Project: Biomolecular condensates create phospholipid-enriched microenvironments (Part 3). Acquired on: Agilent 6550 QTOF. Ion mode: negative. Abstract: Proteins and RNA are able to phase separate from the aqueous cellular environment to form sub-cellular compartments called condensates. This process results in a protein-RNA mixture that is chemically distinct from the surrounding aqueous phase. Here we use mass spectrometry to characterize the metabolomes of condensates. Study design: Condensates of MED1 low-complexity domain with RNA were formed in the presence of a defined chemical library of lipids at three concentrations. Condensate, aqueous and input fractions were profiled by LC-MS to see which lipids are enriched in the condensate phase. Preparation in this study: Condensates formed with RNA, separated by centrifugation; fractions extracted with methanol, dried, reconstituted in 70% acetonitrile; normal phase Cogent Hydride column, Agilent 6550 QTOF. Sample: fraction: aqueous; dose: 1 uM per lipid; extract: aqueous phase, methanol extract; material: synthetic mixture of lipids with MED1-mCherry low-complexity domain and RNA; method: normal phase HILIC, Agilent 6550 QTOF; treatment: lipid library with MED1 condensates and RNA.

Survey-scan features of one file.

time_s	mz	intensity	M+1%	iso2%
578	389.051	2.6e5	14	9
578	605.156	6.5e4	25	-
578	310.902	5.9e4	-	-
578	252.915	4.3e4	-	-
578	292.088	1.0e6	-	-
578	145.039	1.2e5	-	-
578	391.010	6.7e4	28	-
578	313.064	3.8e4	-	-
580	203.067	4.9e4	-	-
582	604.177	6.9e4	-	-
585	388.067	2.6e5	-	-
586	581.206	3.1e5	25	-
586	390.026	1.2e5	-	-
586	603.187	1.0e5	-	-
586	368.076	9.5e4	-	-
587	290.101	1.7e7	-	-
587	246.110	5.9e4	-	-
590	215.068	1.3e6	9	1
590	314.994	5.5e4	-	-
591	634.126	6.1e4	-	-
592	635.114	6.6e4	-	-
593	343.020	1.0e5	-	-
593	390.067	4.1e4	-	-
595	344.006	1.2e5	-	-
596	307.080	2.6e6	11	2
596	157.098	9.4e4	-	-
596	201.088	7.1e4	-	-
596	249.025	4.7e4	-	-
596	98.964	4.3e4	-	-
596	252.015	4.3e4	-	-
597	405.070	1.5e5	13	-
597	176.942	1.3e5	-	-
597	233.078	1.2e5	-	-
597	385.055	6.7e4	-	-
597	447.030	4.0e4	33	-
598	194.906	7.9e4	-	-
600	292.892	8.2e4	-	-
600	310.902	6.0e4	-	-
601	234.922	4.2e4	-	-
604	313.064	4.1e4	-	-
606	389.051	3.3e5	14	18
606	369.060	1.5e5	-	-
607	391.009	1.9e5	23	-
607	351.050	1.7e5	18	-
607	123.044	5.6e4	-	-
607	333.039	4.1e4	-	-
611	238.892	1.0e5	-	-
617	605.145	6.7e5	34	21
617	313.054	3.8e5	24	20
617	919.205	9.0e4	59	49
617	156.023	4.1e4	-	-
621	293.175	4.4e4	-	-
623	115.921	5.2e4	-	-
623	241.144	3.9e4	-	-
626	935.183	5.8e4	-	-
627	217.003	4.2e4	-	-
629	329.031	8.6e5	10	-
630	659.068	1.1e5	-	-
632	621.122	7.9e5	22	6
632	164.012	3.6e5	14	-
633	951.160	5.2e5	34	12
633	1281.196	1.1e5	47	-
635	913.214	9.3e5	36	11
640	292.088	7.4e6	16	2
640	247.094	1.7e5	-	-
644	605.156	1.4e5	24	-
647	291.086	2.5e7	-	-
649	145.039	5.1e5	-	-
649	123.044	1.1e5	-	-
649	145.541	6.3e4	-	-
655	329.031	3.4e5	-	-
656	233.078	4.2e5	9	-
656	215.068	3.9e5	-	-
656	855.206	6.1e4	-	-
658	124.967	6.7e4	-	-
660	313.065	4.0e4	-	-
661	122.970	2.1e6	-	-
661	98.972	1.4e5	-	-
661	123.969	1.0e5	-	-
661	320.881	7.3e4	-	-
661	262.910	4.3e4	-	-
662	100.968	6.6e4	-	-
662	176.949	5.4e4	-	-
664	180.941	1.9e5	-	-
664	240.908	7.1e4	-	-
668	178.945	5.9e4	-	-
670	286.911	4.4e4	-	-
671	284.915	1.0e5	-	-
673	283.264	4.4e4	-	-
673	238.912	4.2e4	-	-
674	255.233	5.2e4	-	-
685	144.975	4.2e4	-	-
692	415.063	4.4e4	-	-
694	605.156	1.7e5	24	-
698	289.273	4.0e4	-	-
699	248.973	1.7e5	-	-
699	204.942	5.3e4	-	-
703	216.962	4.8e4	-	-
704	389.050	5.6e4	-	-
706	428.169	6.2e4	-	-
708	202.946	2.2e5	-	-
713	201.950	4.4e4	-	-
720	289.274	4.3e4	-	-
724	175.073	2.3e5	-	-
724	157.062	7.8e4	-	-
726	289.269	4.4e4	-	-
739	391.009	1.1e5	23	-
752	289.279	4.7e4	-	-
753	289.273	4.5e4	-	-
761	289.278	4.6e4	-	-
778	351.050	1.5e5	-	-
780	333.039	4.1e4	-	-
798	369.061	1.3e5	-	-
825	289.274	5.1e4	-	-
835	289.280	5.1e4	-	-
853	289.280	5.2e4	-	-
860	473.034	5.3e4	-	-
860	289.276	5.2e4	-	-
867	389.050	6.9e4	-	-
872	289.284	5.2e4	-	-
901	292.156	2.1e5	-	-
953	336.899	4.7e4	-	-
965	289.279	4.9e4	-	-
968	194.906	5.0e4	-	-
982	273.073	9.6e4	-	-
984	289.273	4.6e4	-	-
1000	262.069	5.2e4	-	-
1008	305.100	5.8e6	11	2
1009	290.100	1.8e5	-	-
1017	315.042	2.7e5	12	-
1018	319.115	1.7e5	14	-
1020	309.171	3.3e5	19	4
1021	171.067	2.1e5	9	-
1021	293.176	1.4e5	18	-
1022	343.996	1.3e6	13	3
1023	342.000	7.8e4	16	-
1025	172.958	4.3e5	-	-
1025	483.136	7.9e4	30	16
1025	208.935	5.2e4	-	-
1025	173.958	4.8e4	-	-
1026	185.082	5.8e4	13	-
1026	232.979	3.9e4	-	-
1027	186.974	3.1e5	-	-
1027	232.925	9.6e4	-	-
1028	154.949	8.4e4	-	-
1029	117.019	1.9e5	6	-
1029	76.970	4.4e4	-	-
1030	61.988	6.5e4	-	-
1030	246.941	4.1e4	-	-
1031	174.955	5.1e4	-	-
1045	108.996	1.7e5	-	-
1047	123.012	4.0e4	-	-
1055	239.129	6.1e4	-	-
1071	251.129	3.8e4	-	-
1075	335.047	1.5e5	-	-
1078	357.029	9.3e4	-	-
1087	113.022	4.4e4	-	-
1087	521.035	3.9e4	-	-
1089	224.023	5.9e4	23	-
1093	345.014	4.3e4	-	-
1094	469.029	1.8e5	14	-
1095	141.017	7.8e6	4	-
1095	305.024	7.8e5	9	-
1095	223.020	7.7e5	-	-
1096	253.144	4.0e4	-	-
1097	387.026	4.2e5	12	-
1097	551.032	8.0e4	16	-
1098	439.032	5.9e4	-	-
1099	143.022	6.3e4	-	-
1125	254.961	3.8e4	-	-
1127	176.984	4.4e4	-	-
1145	76.970	4.4e4	-	-
1159	61.988	5.4e4	-	-
1160	169.018	8.1e4	-	-
1161	200.989	9.0e4	15	-
1162	117.019	2.3e5	6	-
1162	174.956	4.9e4	-	-
1163	103.004	4.7e4	-	-
1164	186.974	3.7e5	-	-
1164	187.974	4.1e4	-	-
1165	154.949	9.1e4	-	-
1165	208.935	5.7e4	-	-
1165	232.979	4.5e4	-	-
1165	188.973	3.8e4	-	-
1167	172.958	4.7e5	-	-
1167	94.981	2.3e5	-	-
1168	483.136	1.0e5	29	14
1168	123.012	4.3e4	-	-
1169	327.081	6.7e4	-	-
1170	171.067	2.6e5	10	-
1170	108.996	1.9e5	-	-
1170	173.958	5.2e4	-	-
1178	315.042	3.2e5	-	-
1178	319.115	2.1e5	14	-
1180	313.065	2.4e5	-	-
1180	405.159	4.3e4	25	-
1196	145.039	2.6e5	-	-
1199	123.044	5.2e4	-	-
1213	262.068	4.7e4	-	-
1230	292.155	1.3e5	-	-
1233	292.088	2.3e6	-	-
1239	291.085	1.8e7	-	-
1239	293.089	4.1e5	9	-
1253	247.094	5.9e4	-	-
1323	342.000	8.2e4	-	-
1328	343.996	1.3e6	13	-
1355	155.002	3.2e5	-	-
1364	292.946	4.5e4	-	-
1365	260.919	4.2e4	-	-
1369	292.892	9.3e4	-	-
1371	276.932	4.9e4	-	-
1371	310.902	7.2e4	-	-
1372	232.925	2.1e5	-	-
1372	379.909	1.6e5	-	-
1372	349.918	8.5e4	-	-
1372	335.902	7.9e4	-	-
1373	350.914	3.5e5	25	17
1373	258.922	2.0e5	-	-
1373	393.925	6.6e4	-	-
1373	439.876	5.2e4	-	-
1373	395.921	4.0e4	-	-
1374	440.873	1.1e5	33	-
1374	337.899	7.4e4	-	-
1374	587.856	5.4e4	-	-
1374	486.878	4.3e4	-	-
1375	272.937	1.4e5	-	-
1375	483.883	1.2e5	-	-
1375	338.897	5.5e4	-	-
1375	257.925	5.2e4	-	-
1375	259.921	4.3e4	-	-
1376	380.906	3.3e5	28	19
1376	246.940	9.6e4	-	-
1377	364.930	7.6e4	-	-
1378	484.880	1.8e5	38	-
1378	394.921	1.4e5	-	-
1378	588.854	7.2e4	44	-
1378	405.158	4.2e4	-	-
1379	336.899	3.3e5	-	-
1379	498.895	4.4e4	-	-
1381	302.929	5.8e4	-	-
1382	340.000	5.0e4	-	-
1383	316.944	4.3e4	-	-
1397	487.050	6.0e4	-	-
1407	505.061	4.3e4	-	-
1411	307.104	3.3e5	-	-
1416	273.073	1.3e5	-	-
1417	305.100	1.5e7	12	-
1419	290.100	2.3e5	-	-
1428	611.205	7.3e4	30	-
1447	194.906	4.1e4	-	-
1485	291.085	1.1e7	11	-
1487	138.988	6.5e4	-	-
1488	153.004	6.7e4	-	-
1490	293.089	2.1e5	10	-
1542	141.017	6.0e5	-	-
1561	156.991	6.0e5	5	8
1562	329.039	1.6e5	12	9
1562	343.055	9.4e4	-	-
1562	366.995	4.6e4	11	19
1562	251.093	4.3e4	19	-
